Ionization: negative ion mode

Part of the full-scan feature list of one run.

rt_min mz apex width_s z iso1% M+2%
13.64 117.925 1.6e1 16 - - -
13.64 297.243 8.1e0 35 - - -
13.64 134.893 8.1e0 11 - - -
13.64 942.459 5.1e0 7 - - -
13.64 189.858 4.7e0 7 - - -
13.65 112.986 1.8e1 55 - - -
13.65 160.892 1.7e1 7 - - -
13.65 158.891 1.1e1 13 - - -
13.67 311.177 1.2e1 7 - - -
13.67 486.277 6.8e0 12 - - -
13.67 140.903 6.1e0 13 - - -
13.69 176.859 8.0e0 7 - - -
13.69 488.784 7.1e0 9 - - -
13.69 199.854 5.1e0 9 - - -
13.71 146.902 1.1e1 9 - - -
13.71 190.887 9.1e0 7 - - -
13.71 125.928 6.1e0 12 - - -
13.71 136.894 6.1e0 6 - - -
13.74 102.936 2.0e1 16 - - -
13.74 344.858 1.0e1 13 - - -
13.76 172.958 5.1e0 17 - - -
13.77 160.897 2.1e1 6 - - -
13.79 164.898 1.1e1 7 - - -
13.79 209.918 4.1e0 11 - - -
13.81 146.929 1.0e1 4 - - -
13.81 113.927 7.1e0 10 - - -
13.82 113.930 6.1e0 11 - - -
13.82 1612.708 3.0e0 6 - - -
13.86 117.930 1.9e1 14 - - -
13.88 137.009 1.1e1 13 - - -
13.88 200.864 4.1e0 9 - - -
13.89 125.931 1.0e1 9 - - -
13.89 142.943 4.1e0 11 - - -
13.91 158.893 1.2e1 17 - - -
13.91 144.893 6.1e0 11 - - -
13.93 162.896 1.9e1 8 - - -
13.93 156.898 1.4e1 8 - - -
13.93 381.233 1.0e1 16 - - -
13.94 161.895 1.6e1 4 - - -
13.98 713.186 1.7e1 24 - - -
13.98 102.930 1.0e1 7 - - -
13.98 148.907 6.1e0 9 - - -
14.01 485.287 2.1e1 13 - - -
14.01 159.893 1.7e1 11 - - -
14.01 340.864 1.1e1 14 - - -
14.01 156.894 9.1e0 7 - - -
14.06 117.928 2.5e1 34 - - -
14.06 125.928 9.1e0 3 - - -
14.06 344.856 5.1e0 6 - - -
14.08 486.295 8.1e0 8 - - -
14.08 182.987 7.1e0 9 - - -
14.08 898.628 3.0e0 6 - - -
14.17 174.865 1.4e1 11 - - -
14.17 342.860 9.1e0 17 - - -
14.17 199.850 6.1e0 8 - - -
14.22 637.154 9.0e0 11 - - -
14.22 154.950 7.1e0 8 - - -
14.25 102.934 1.0e1 15 - - -
14.25 134.894 9.1e0 18 - - -
14.27 127.934 1.0e1 7 - - -
14.27 101.937 9.7e0 7 - - -
14.30 137.008 9.1e0 5 - - -
14.34 144.921 2.1e1 7 - - -
14.35 156.895 1.3e1 10 - - -
14.35 113.926 8.1e0 12 - - -
14.35 136.893 6.1e0 16 - - -
14.39 925.245 2.0e1 22 - - -
14.42 134.895 1.0e1 8 - - -
14.47 174.866 9.2e0 8 - - -
14.47 293.178 9.1e0 5 - - -
14.47 154.942 8.1e0 10 - - -
14.47 137.007 6.1e0 9 - - -
14.49 164.894 1.1e1 17 - - -
14.52 156.899 1.0e1 11 - - -
14.52 187.943 6.1e0 10 - - -
14.54 146.900 9.4e0 7 - - -
14.59 1001.268 4.1e0 9 - - -
14.61 117.925 2.0e1 9 - - -
14.61 325.195 8.8e0 7 - - -
14.62 297.247 6.1e0 10 - - -
14.64 158.906 1.1e1 6 - - -
14.64 123.907 5.1e0 11 - - -
14.71 144.925 2.4e1 24 - - -
14.71 102.936 9.1e0 11 - - -
14.73 161.894 8.1e0 10 - - -
14.74 160.896 1.8e1 11 - - -
14.76 154.950 8.3e0 8 - - -
14.76 182.995 7.1e0 5 - - -
14.79 146.900 1.1e1 5 - - -
14.79 200.862 1.1e1 8 - - -
14.86 134.895 1.6e1 9 - - -
14.88 114.937 1.2e1 57 - - -
14.91 123.904 9.1e0 15 - - -
14.95 118.929 8.1e0 26 - - -
14.96 637.156 1.4e1 9 - - -
14.98 117.927 2.4e1 11 - - -
15.03 216.853 1.1e1 6 - - -
15.07 789.213 1.4e1 6 - - -
15.07 325.186 1.2e1 9 - - -
15.08 144.893 1.2e1 13 - - -
15.08 981.256 7.1e0 8 - - -
15.10 160.897 2.3e1 18 - - -
15.10 156.895 2.2e1 7 - - -
15.10 159.893 2.1e1 12 - - -
15.10 486.296 1.2e1 8 - - -
15.12 182.993 1.5e1 14 - - -
15.13 114.939 1.7e1 10 - - -
15.15 293.193 1.0e1 8 - - -
15.17 1001.281 1.5e1 8 - - -
15.17 143.900 1.1e1 8 - - -
15.17 1003.261 1.0e1 10 - - -
15.20 164.899 1.2e1 12 - - -
15.22 325.192 1.8e1 12 - - -
15.22 486.287 1.1e1 5 - - -
15.25 182.989 1.4e1 6 - - -
15.27 240.877 1.7e1 9 - - -
15.29 637.161 1.6e1 17 - - -
15.29 172.952 9.1e0 8 - - -
15.29 344.855 7.1e0 8 - - -
15.30 585.382 1.1e1 12 - - -
15.32 154.947 1.1e1 8 - - -
15.36 293.184 1.6e1 13 - - -
15.37 200.858 1.5e1 14 - - -
15.39 159.895 1.9e1 18 - - -
15.39 789.217 1.8e1 10 - - -
15.41 927.253 2.0e1 9 - - -
15.41 125.930 1.2e1 28 - - -
15.42 325.188 2.0e1 8 - - -
15.42 146.897 1.2e1 9 - - -
15.42 947.209 1.1e1 9 - - -
15.42 989.000 9.1e0 8 - - -
15.44 161.897 2.1e1 8 - - -
15.44 102.937 8.9e0 6 - - -
15.46 160.895 2.3e1 30 - - -
15.46 118.932 2.1e1 6 - - -
15.46 199.852 1.2e1 6 - - -
15.46 238.871 8.6e0 6 - - -
15.49 164.897 1.1e1 7 - - -
15.54 927.240 2.4e1 6 - - -
15.54 118.927 1.7e1 6 - - -
15.54 169.879 9.1e0 10 - - -
15.56 216.860 2.0e1 6 - - -
15.56 811.214 1.1e1 8 - - -
15.56 154.946 1.1e1 14 - - -
15.56 146.901 9.1e0 8 - - -
15.58 144.897 1.4e1 9 - - -
15.58 790.221 1.0e1 18 - - -
15.58 142.894 7.1e0 12 - - -
15.59 1045.210 8.1e0 7 - - -
15.63 425.263 1.2e1 15 - - -
15.64 471.350 1.8e1 7 - - -
15.64 1044.182 8.1e0 8 - - -
15.68 715.180 1.9e1 18 - - -
15.68 1002.276 1.6e1 16 - - -
15.68 118.930 1.3e1 7 - - -
15.71 789.219 2.2e1 9 - - -
15.73 162.897 2.0e1 13 - - -
15.73 293.183 1.7e1 8 - - -
15.73 101.934 1.7e1 18 - - -
15.73 1142.280 4.1e0 8 - - -
15.75 161.894 1.1e1 16 - - -
15.76 501.145 1.0e1 7 - - -
15.78 486.299 1.0e1 11 - - -
15.78 665.146 6.1e0 11 - - -
15.80 457.320 5.1e0 8 - - -
15.83 789.201 1.9e1 9 - - -
15.83 116.097 8.1e0 13 - - -
15.87 160.901 1.3e1 10 - - -
15.87 146.897 1.0e1 10 - - -
15.87 172.955 9.1e0 11 - - -
15.88 123.902 1.0e1 7 - - -
15.88 1121.206 5.1e0 7 - - -
15.90 293.174 1.5e1 10 - - -
15.90 341.111 1.1e1 5 - - -
15.90 125.929 6.7e0 14 - - -
15.93 927.259 1.8e1 16 - - -
15.93 168.990 1.1e1 9 - - -
15.93 132.927 1.1e1 12 - - -
15.95 791.219 9.1e0 8 - - -
15.95 928.203 7.1e0 7 - - -
15.97 741.189 6.1e0 6 - - -
15.98 1002.260 1.6e1 8 - - -
15.98 637.150 1.4e1 9 - - -
15.98 948.238 7.1e0 10 - - -
15.98 164.902 5.1e0 11 - - -
16.00 169.879 1.0e1 24 - - -
16.00 425.257 8.1e0 11 - - -
16.00 178.845 7.1e0 15 - - -
16.00 321.220 6.1e0 9 - - -
16.00 356.164 5.1e0 8 - - -
16.02 114.935 1.7e1 17 - - -
16.04 789.219 1.2e1 12 - - -
16.05 714.186 2.1e1 9 - - -
16.05 947.198 7.1e0 10 - - -
16.07 992.197 3.0e0 6 - - -
16.12 735.161 1.0e1 13 - - -
16.15 325.188 2.2e1 7 - - -
16.15 118.929 1.6e1 32 - - -
16.15 125.933 7.9e0 13 - - -
16.17 132.922 1.9e1 12 - - -
